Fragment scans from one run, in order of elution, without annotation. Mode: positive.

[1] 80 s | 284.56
102.1212=4, 104.9064=4, 181.7899=9, 190.8514=6, 222.9374=19
223.7854=5, 230.8633=12, 232.8980=13, 242.7643=22, 244.2927=6
248.2016=18, 257.1930=8, 258.2621=17, 259.7344=5, 260.8543=100
262.0795=8, 264.0302=9, 266.2671=33, 268.3079=15, 273.8082=20
275.1138=9

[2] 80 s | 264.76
145.0459=12, 174.0734=10, 183.0291=100, 218.7474=5, 225.1761=17
231.8737=9, 232.9852=12, 235.9851=9, 236.9515=8, 245.1250=8
246.1227=11, 247.0406=8, 255.1688=76, 256.1296=4

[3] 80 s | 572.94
332.1314=4, 365.0986=33, 407.1143=21, 431.4971=16, 437.3416=6
463.4489=6, 467.0111=12, 492.0804=6, 513.9991=12, 517.6138=12
526.9517=100, 540.6227=7, 541.6167=11, 543.0228=7, 568.1780=12
570.8158=7

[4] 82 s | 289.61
186.1114=15, 212.1438=5, 221.0979=8, 230.0785=98, 231.1524=11
265.7362=14, 271.0988=6, 274.1126=100, 275.0517=11

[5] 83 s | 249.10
146.8204=7, 158.8560=5, 172.8115=13, 176.8319=9, 188.9212=100
202.7711=5, 219.0386=16, 220.9986=6, 225.8095=79, 231.0957=16

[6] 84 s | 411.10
244.9585=34, 249.0562=7, 274.7309=7, 304.7537=34, 334.7315=18
364.8466=100, 382.0244=7, 382.6768=10

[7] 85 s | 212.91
69.9639=11, 94.0038=13, 116.1051=13, 174.8147=8, 183.2154=29
184.9273=100, 186.8646=4, 193.1156=6, 195.0993=28, 200.8660=18
202.0189=9, 202.8498=37, 204.0338=11, 209.8626=4

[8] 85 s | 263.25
146.8356=14, 156.9393=5, 188.9874=14, 203.0702=11, 230.9807=55
232.9893=16, 234.8742=100, 245.0862=4, 251.8597=6, 252.7233=18

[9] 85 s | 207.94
105.9726=9, 117.0368=4, 123.0774=5, 124.1112=13, 127.9211=9
131.0201=23, 144.1040=42, 149.0273=47, 158.1182=5, 159.9728=5
162.0986=10, 184.8711=6, 190.1056=18, 202.0838=6, 202.8193=100
203.8956=4

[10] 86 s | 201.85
68.0827=17, 73.9414=78, 86.0149=15, 95.1257=9, 98.0343=32
110.0972=15, 111.9746=15, 115.8753=18, 128.0208=11, 139.0544=17
141.0708=51, 142.0689=39, 143.1017=57, 146.1305=12, 154.0639=13
156.1422=9, 157.0191=13, 160.0088=13, 166.0531=33, 169.0412=25
170.1859=13, 172.9852=23, 173.9473=100, 183.2181=27, 184.0243=54
186.0229=30, 189.9095=33, 193.8639=10

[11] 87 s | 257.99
111.9892=19, 185.9645=6, 195.9591=5, 219.8447=6, 233.8168=100
240.0887=14, 245.1919=6, 247.2079=5, 247.9225=29, 249.0116=4
250.2445=4, 252.1679=20, 253.0258=14

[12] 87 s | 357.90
148.0457=10, 158.0706=18, 164.1141=8, 182.8520=14, 198.1875=12
222.0317=14, 226.1963=17, 251.2496=7, 254.2535=100, 255.2259=35
265.2119=9, 286.1178=21, 289.9604=16, 297.9099=39, 311.0162=29
311.6598=9, 313.0972=17, 313.9825=10, 318.8310=7, 325.9778=13
327.0767=12, 337.0401=38, 339.0415=70, 340.1027=60, 342.1958=44
343.9892=13, 352.2664=26, 354.2226=9

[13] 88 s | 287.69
124.9449=21, 147.1344=8, 154.9488=10, 170.1703=15, 200.9987=18
205.9778=12, 212.9463=11, 214.1037=10, 224.1560=9, 227.0594=16
228.0600=31, 233.0109=9, 243.2018=18, 251.2026=15, 256.7437=22
257.7177=14, 258.8691=50, 263.3037=21, 264.0501=100, 264.8066=52
268.9082=95, 270.0976=40, 271.2661=44, 274.7586=11, 279.2459=14
280.8968=61, 282.2449=81, 283.1624=8

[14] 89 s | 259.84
93.9809=4, 111.9961=100, 112.9580=4, 171.0557=11, 172.0778=5
189.1634=10, 200.1037=13, 214.1887=15, 235.7772=19, 236.7842=8
241.0927=10, 244.2608=23

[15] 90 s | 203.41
59.9431=9, 85.9997=34, 116.0292=11, 132.0789=14, 144.1007=18
157.1167=100, 174.9804=30, 180.8766=4, 184.9051=18, 191.8463=23
198.2451=5, 198.8484=12

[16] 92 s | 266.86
121.9944=17, 130.0198=20, 136.0646=20, 158.1783=28, 158.9827=12
160.0109=13, 161.9273=15, 174.9644=9, 178.9419=10, 191.8812=13
220.0958=13, 230.1182=15, 234.0151=45, 235.8381=18, 237.9752=77
239.2182=15, 239.9742=23, 243.2213=30, 243.8314=100, 246.8375=8
248.1466=52, 249.0349=38, 252.1918=11, 255.2355=13, 256.0549=27
256.9567=29, 261.1822=29, 261.7828=16

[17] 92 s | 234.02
101.9521=9, 130.9084=5, 146.0666=15, 164.8577=5, 171.1866=21
172.0984=45, 174.1167=12, 183.9619=11, 187.1176=89, 188.1831=32
189.0859=100, 189.9592=5, 191.1859=13, 198.2421=7, 202.1740=6
206.1598=18, 211.0495=16, 215.1288=45, 215.9555=20, 222.0177=7
225.0685=11, 228.8147=4

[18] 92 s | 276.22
166.0837=4, 181.8552=8, 189.8779=5, 215.8634=7, 218.7940=33
225.9255=5, 227.1227=6, 230.1310=22, 232.1256=100, 232.9147=17
244.0515=18, 247.2682=39, 247.9998=55, 250.2233=17, 252.7543=54
258.0095=41, 259.2860=15, 261.0837=5, 261.7466=11, 268.0576=10

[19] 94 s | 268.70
136.1084=14, 232.0529=8, 236.2480=10, 239.9567=4, 241.1865=9
244.2385=38, 244.8921=100, 245.8219=17, 249.3088=6, 250.1913=25
253.8244=10, 257.8922=4, 259.8130=7, 261.0046=15, 264.8862=6

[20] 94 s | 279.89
96.8711=14, 150.0213=18, 166.1046=17, 183.0324=12, 189.1693=22
190.1768=12, 199.2130=19, 203.1867=14, 218.8187=39, 219.9693=32
234.0688=100, 244.0989=14, 247.0811=17, 248.1100=29, 249.1808=25
249.9313=15, 252.0226=68, 255.2469=18, 256.8301=70, 261.1371=85
262.1783=74, 263.2167=13, 264.0705=86, 265.7462=68, 267.7798=40
273.3296=14, 274.8943=17, 276.9398=13

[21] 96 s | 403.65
245.0600=34, 246.1837=5, 247.1974=13, 274.3356=5, 304.7469=27
305.8544=8, 306.7128=14, 328.7253=4, 334.3560=12, 335.0168=15
336.1843=5, 337.2575=9, 346.9424=4, 361.3063=5, 364.8446=100
366.0228=15, 366.9810=61, 374.8464=18, 380.7752=9, 382.1923=10
382.8493=14, 383.8831=10, 384.6882=19, 385.3207=7, 397.4851=5

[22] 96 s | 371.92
311.8193=5, 335.1496=5, 342.2976=4, 347.7120=12, 348.8129=100
353.1256=9, 359.8557=4, 366.3912=12

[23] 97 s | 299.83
111.8810=10, 124.0559=10, 138.0863=22, 156.1476=13, 158.0073=15
186.2375=10, 200.8676=35, 203.8379=39, 213.8764=12, 227.9900=11
238.0476=18, 238.7635=49, 239.7852=41, 254.0065=20, 261.8035=19
263.0441=24, 267.1473=25, 268.0631=55, 269.8500=23, 275.8725=23
276.7586=35, 279.3282=10, 280.9647=56, 282.0347=100, 284.7903=22
285.8244=10, 288.8747=31, 296.9557=10

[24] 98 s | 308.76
153.1477=15, 210.2129=14, 221.9596=22, 230.7498=48, 237.2750=18
247.2486=38, 247.9028=34, 248.8485=51, 253.7476=26, 254.8535=16
258.2313=13, 266.9951=23, 272.2599=33, 277.9988=45, 285.1034=31
286.0352=49, 287.0320=29, 288.0007=26, 290.1804=100, 291.0683=52
292.3344=25, 294.2649=16, 295.0139=15, 296.2562=23, 299.7586=10
302.2780=24, 303.0040=40, 305.7573=28

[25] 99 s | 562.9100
304.7979=17, 341.1188=5, 361.1873=7, 365.0952=100, 397.4488=5
399.8271=5, 406.8375=37, 409.1496=8, 417.8829=6, 456.9220=25
466.2837=16, 467.1839=8, 489.6845=4, 498.1477=8, 515.8234=33
517.0549=5, 519.5424=7, 525.8889=17, 526.6110=90, 527.2679=25
528.8022=17, 530.4095=16, 533.0167=4, 534.2616=10, 535.1796=9
537.2003=5, 542.0211=8, 544.5963=30

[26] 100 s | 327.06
163.8281=10, 174.1959=7, 175.0432=8, 184.9778=6, 207.2399=5
211.0061=13, 220.9901=35, 225.0256=5, 236.0166=5, 240.1358=5
242.9862=6, 249.0728=85, 257.7468=7, 280.9205=95, 284.0648=12
288.7613=7, 290.3087=11, 291.0508=5, 294.0681=22, 294.9996=26
298.0283=28, 298.8215=100, 303.8546=56, 308.1837=11, 309.2104=24
313.0088=5, 316.0182=8, 316.6703=8

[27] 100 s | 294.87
120.0665=12, 136.1493=9, 147.8588=10, 205.0912=6, 214.2202=12
216.9276=30, 218.7481=11, 219.9849=12, 222.2634=11, 234.9823=8
236.1945=7, 238.8548=14, 246.7578=7, 248.1076=19, 249.2174=20
251.1289=9, 255.8515=6, 259.9655=7, 262.1626=20, 271.0443=68
271.7472=100, 276.1655=43, 277.1246=59, 279.1145=16, 279.9849=26
280.9217=26, 284.9507=6, 289.7679=17

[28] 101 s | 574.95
352.2354=9, 364.8860=18, 366.1008=78, 366.8646=11, 375.7246=9
408.1043=22, 445.9595=9, 463.1989=15, 494.2698=33, 497.6882=11
502.7239=15, 508.5954=8, 514.6239=18, 520.5609=27, 521.3815=15
527.8156=100, 528.9662=43, 530.6680=8, 533.7968=8, 538.0693=12
542.4294=17, 550.3473=10, 552.2824=9, 556.0305=63, 556.9131=27
557.8728=16, 565.9937=16, 572.5800=11

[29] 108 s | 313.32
225.2510=8, 242.1969=11, 254.1220=100, 255.2273=5, 298.0323=19

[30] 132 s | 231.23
86.0586=31, 128.9031=13, 132.0276=90, 133.1188=5, 146.8684=29
158.9851=7, 160.9417=12, 167.9303=4, 174.9800=15, 185.1136=92
198.9047=5, 201.0905=6, 202.8386=100, 207.8344=11, 212.9601=84
216.7525=25, 220.0192=19, 220.8806=40

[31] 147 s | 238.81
84.9224=5, 161.0150=15, 163.1169=4, 164.0116=6, 168.8984=6
172.8175=8, 178.1374=11, 179.0163=25, 192.0980=6, 193.1675=9
194.9293=6, 197.0016=14, 201.8692=6, 206.1081=7, 207.2085=11
210.0485=8, 210.8587=8, 215.8082=24, 219.9866=100, 221.1087=65
223.2337=6, 226.8534=5, 227.8127=5, 229.1537=16, 232.8286=4
235.9172=5

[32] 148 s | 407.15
290.1100=4, 296.2096=4, 317.3824=5, 323.2595=37, 335.3691=5
336.7597=10, 345.2940=6, 346.2961=5, 348.4117=5, 353.0012=7
354.0991=6, 361.1485=6, 371.0457=74, 375.3579=11, 388.3746=47
389.2403=100, 390.6895=12, 397.9453=12, 400.9474=5

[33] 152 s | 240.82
118.9419=6, 123.9075=10, 142.8696=13, 145.1200=12, 158.1255=7
171.1532=12, 180.8117=12, 183.0304=13, 185.1434=5, 188.0918=23
191.9694=4, 193.0494=10, 194.1203=29, 198.8188=13, 202.9224=13
204.9557=24, 206.9389=7, 210.7861=10, 213.0866=50, 218.1313=43
223.1867=100, 229.9078=29, 230.7825=85

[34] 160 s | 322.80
144.0475=4, 212.1852=5, 251.7427=11, 270.1873=5, 277.0740=22
293.0322=12, 300.0852=100, 300.9644=33, 304.2988=5, 305.2005=8
313.2718=17, 317.0148=4

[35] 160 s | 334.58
99.9946=6, 154.1817=10, 159.0059=5, 189.0927=11, 233.2972=10
255.1493=5, 262.7450=6, 264.7291=14, 273.8150=9, 274.6963=8
277.1238=22, 282.8552=18, 289.1024=8, 291.2252=5, 302.2256=37
303.1744=7, 304.3058=52, 304.9817=5, 307.2820=8, 310.8064=20
315.0408=4, 316.1088=100, 317.0442=8, 325.1411=21

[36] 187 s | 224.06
100.0883=7, 164.0668=8, 168.0471=11, 178.1599=22, 180.0800=8
191.7829=21, 201.1787=10, 202.0927=9, 205.9077=17, 218.9554=100

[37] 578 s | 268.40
168.2146=4, 193.2193=5, 194.1516=13, 195.0685=11, 208.2533=6
209.1833=5, 220.0736=5, 221.0716=7, 222.0422=19, 223.1463=4
235.1409=6, 240.1790=47, 241.2272=8, 248.2014=8, 250.1294=100
251.2257=21

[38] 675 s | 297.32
135.0712=41, 151.0706=17, 166.1349=100, 168.9763=61, 199.9651=26

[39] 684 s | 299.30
134.9569=51, 135.9724=11, 137.0378=4, 152.9975=21, 165.9830=100
167.1192=20, 168.1367=19, 170.1413=15, 171.0803=71, 201.0506=5
202.1076=20

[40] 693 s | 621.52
376.3025=27, 390.3838=6, 420.4215=6, 434.4778=5, 452.2913=67
453.3055=10, 466.4241=20, 545.4429=21, 549.3168=5, 589.4514=100
590.3938=24

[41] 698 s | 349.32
193.1198=5, 233.1829=20, 251.0144=16, 279.2479=42, 290.9318=5
296.8566=6, 305.1630=7, 313.1673=9, 331.2023=100

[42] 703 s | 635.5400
390.2974=28, 391.4074=6, 434.4142=6, 466.3557=100, 467.4308=14
559.4227=19, 563.4380=8, 603.4398=93, 604.4162=17

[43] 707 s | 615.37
188.1165=7, 373.1882=15, 374.1970=22, 582.3859=100, 583.4318=14

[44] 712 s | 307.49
114.0408=21, 138.0556=24, 170.0844=100, 171.1185=5, 213.9284=7
241.0074=33, 289.2523=8

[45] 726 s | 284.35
92.9199=14, 96.9616=6, 107.0570=4, 117.0107=5, 132.0439=5
134.9283=24, 141.0028=6, 151.0129=100, 153.1340=6, 156.0859=10
169.0786=20, 266.1929=79

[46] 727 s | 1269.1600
635.7604=81, 655.4904=31, 657.7844=31, 658.8378=9, 1025.2656=38
1045.5498=5, 1082.5668=27, 1106.4932=8, 1162.3804=58, 1188.0591=9
1236.0864=100, 1250.2605=20

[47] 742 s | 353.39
195.2110=13, 235.1909=30, 253.0870=27, 299.3479=6, 317.1162=14
335.2402=100

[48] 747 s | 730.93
305.1660=12, 400.1144=19, 407.0688=12, 417.4165=21, 423.3606=14
441.2699=11, 451.2124=14, 463.3716=14, 500.0466=13, 507.1396=12
522.3708=10, 581.1154=15, 613.1022=15, 617.6271=11, 632.4535=16
633.9791=28, 641.2552=16, 655.9247=11, 666.1055=19, 667.3276=100
685.4369=14, 686.3522=15, 695.2921=26, 698.2390=37, 699.5493=25
712.2424=47, 712.8839=22, 715.3971=22

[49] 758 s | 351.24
193.0478=13, 211.0319=4, 239.1284=12, 315.1883=8, 333.2396=100
335.1249=5, 341.7105=6

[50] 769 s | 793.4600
378.4117=11, 396.3898=5, 438.2910=13, 533.4228=20, 534.5178=8
535.3389=16, 536.2529=8, 567.3038=13, 568.3477=4, 644.4309=4
662.4452=6, 671.5466=9, 676.4531=55, 677.4293=17, 687.4519=6
692.4059=5, 694.4847=9, 708.6308=6, 720.2465=5, 721.3477=14
722.4515=4, 735.3912=100, 736.5360=36, 748.5873=5, 761.5193=8
775.3363=8

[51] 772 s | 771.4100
374.1494=17, 513.2462=6, 527.3064=4, 531.2786=17, 545.1746=98
739.4453=100, 753.3472=63

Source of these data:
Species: Hyalidium penicilliforme
MS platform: LTQ Advantage Max spectrometer
Study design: Cyanobacterial strains identified as Hyalidium penicilliforme were profiled by mass spectrometry, apparently for molecular networking.
Method: LTQ Advantage Max
Title: Cyanobacteria, Hyalidium penicilliforme
Accession: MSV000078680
